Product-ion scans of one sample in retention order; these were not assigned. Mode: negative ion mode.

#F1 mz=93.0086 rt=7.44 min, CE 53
strong (>30%): 65.0147 93.0107 64.0069

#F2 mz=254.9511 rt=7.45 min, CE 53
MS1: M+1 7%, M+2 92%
strong (>30%): 78.9193 80.9173 61.9883
medium (5-30%): 87.0094 115.0056 175.0259 91.9912
weak (<5%): 59.0138 71.0141 75.9647

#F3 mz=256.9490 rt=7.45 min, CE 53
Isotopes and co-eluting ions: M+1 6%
strong (>30%): 80.9174
medium (5-30%): 87.0095 115.0047 91.9906
weak (<5%): 59.0137 175.0262 229.2035 71.0141

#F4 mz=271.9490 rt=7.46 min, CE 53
strong (>30%): 78.9193
weak (<5%): 91.9923 202.1236 204.2334 80.9174

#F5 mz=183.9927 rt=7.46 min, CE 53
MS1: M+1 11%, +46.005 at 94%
strong (>30%): 68.9959 69.9994
medium (5-30%): 91.9916 113.9905 150.9589 112.9877

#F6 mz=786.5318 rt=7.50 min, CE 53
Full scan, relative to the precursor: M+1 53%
strong (>30%): 78.9595
medium (5-30%): 283.2639 786.5358 152.9975
weak (<5%): 96.9706 91.9887 279.2339 91.9935

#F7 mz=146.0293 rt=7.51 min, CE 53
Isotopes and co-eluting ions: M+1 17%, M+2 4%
strong (>30%): 91.9920 74.8386 50.1815

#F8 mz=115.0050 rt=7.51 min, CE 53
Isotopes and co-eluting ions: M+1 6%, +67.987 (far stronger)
strong (>30%): 91.9926 56.9265 53.3187

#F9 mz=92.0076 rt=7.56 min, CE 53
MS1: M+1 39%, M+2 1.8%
strong (>30%): 88.3586 89.7850 59.4739

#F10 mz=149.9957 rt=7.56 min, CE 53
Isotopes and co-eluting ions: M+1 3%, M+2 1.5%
strong (>30%): 149.9960 91.9921 121.8939 58.7867 51.2080

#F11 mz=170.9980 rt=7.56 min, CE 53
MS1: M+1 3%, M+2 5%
strong (>30%): 96.9611
medium (5-30%): 170.9981 79.9578 59.0138

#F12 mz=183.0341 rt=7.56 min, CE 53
strong (>30%): 68.9958
medium (5-30%): 112.9871 80.9657

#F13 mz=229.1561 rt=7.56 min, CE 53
strong (>30%): 68.9959
medium (5-30%): 112.9871 182.9896

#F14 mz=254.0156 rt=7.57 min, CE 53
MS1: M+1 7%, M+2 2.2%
strong (>30%): 61.9884 78.9193
medium (5-30%): 87.0099 80.9175 62.9856 91.9918 115.0052 175.0250
weak (<5%): 189.1843 74.9147 152.9684 71.0143 88.9368 145.0330 57.0484

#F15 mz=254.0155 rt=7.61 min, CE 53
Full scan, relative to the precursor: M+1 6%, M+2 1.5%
strong (>30%): 61.9883

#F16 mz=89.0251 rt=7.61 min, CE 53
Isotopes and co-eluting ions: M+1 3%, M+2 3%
strong (>30%): 89.0251
weak (<5%): 71.0142 87.0096 80.8902

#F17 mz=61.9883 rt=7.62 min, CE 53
strong (>30%): 61.9883

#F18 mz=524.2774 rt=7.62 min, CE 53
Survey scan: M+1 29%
strong (>30%): 78.9595 524.2778
medium (5-30%): 91.9894 59.0137 327.2341 245.2420 92.0137
weak (<5%): 250.3015 141.0575

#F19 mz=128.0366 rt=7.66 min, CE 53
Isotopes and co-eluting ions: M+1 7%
strong (>30%): 128.0369 91.9931
medium (5-30%): 91.9870 83.9440 107.9756 67.9673

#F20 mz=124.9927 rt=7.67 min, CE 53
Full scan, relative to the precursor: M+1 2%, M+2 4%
strong (>30%): 79.9578 124.9929
medium (5-30%): 94.9817 106.9821

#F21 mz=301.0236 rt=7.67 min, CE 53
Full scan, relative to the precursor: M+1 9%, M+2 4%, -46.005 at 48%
strong (>30%): 79.9578 124.9930
medium (5-30%): 94.9818 106.9822
weak (<5%): 91.9899

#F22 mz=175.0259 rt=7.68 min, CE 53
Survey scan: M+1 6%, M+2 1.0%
strong (>30%): 91.9910 88.0129 87.0095 115.0050
medium (5-30%): 55.9018 54.0056

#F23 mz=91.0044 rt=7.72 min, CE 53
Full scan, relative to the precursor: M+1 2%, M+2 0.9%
strong (>30%): 84.7610 58.9669 59.6767

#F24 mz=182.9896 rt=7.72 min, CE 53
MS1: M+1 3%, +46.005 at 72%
strong (>30%): 68.9959
medium (5-30%): 112.9871

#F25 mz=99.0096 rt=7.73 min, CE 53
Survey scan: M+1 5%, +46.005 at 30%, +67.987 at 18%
strong (>30%): 71.0144
medium (5-30%): 63.9467

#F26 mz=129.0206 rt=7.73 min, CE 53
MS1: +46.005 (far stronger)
strong (>30%): 84.9438 86.6980
medium (5-30%): 83.2597 93.8704 77.3886 51.1932 62.0096 67.5379 56.0955

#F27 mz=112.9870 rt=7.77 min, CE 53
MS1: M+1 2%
strong (>30%): 68.9959
weak (<5%): 112.9868

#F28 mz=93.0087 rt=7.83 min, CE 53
strong (>30%): 65.0147 93.0104 59.0377

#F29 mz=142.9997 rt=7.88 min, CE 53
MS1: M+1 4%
strong (>30%): 91.9916 140.9363 133.4667 77.2949

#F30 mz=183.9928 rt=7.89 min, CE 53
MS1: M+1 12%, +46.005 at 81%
strong (>30%): 68.9958 69.9993
medium (5-30%): 91.9912 113.9905 77.9406

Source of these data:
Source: Mus musculus
Mass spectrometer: Thermo Q Exactive Orbitrap
Material: duodenum intestinal content
Time: 4 h after injection
Treatment: vehicle (saline)
Sample: chromatography: HILIC; Merck SeQuant ZIC-HILIC (150 x 2.1 mm, 5 µm); treatment group: Vehicle
Dataset: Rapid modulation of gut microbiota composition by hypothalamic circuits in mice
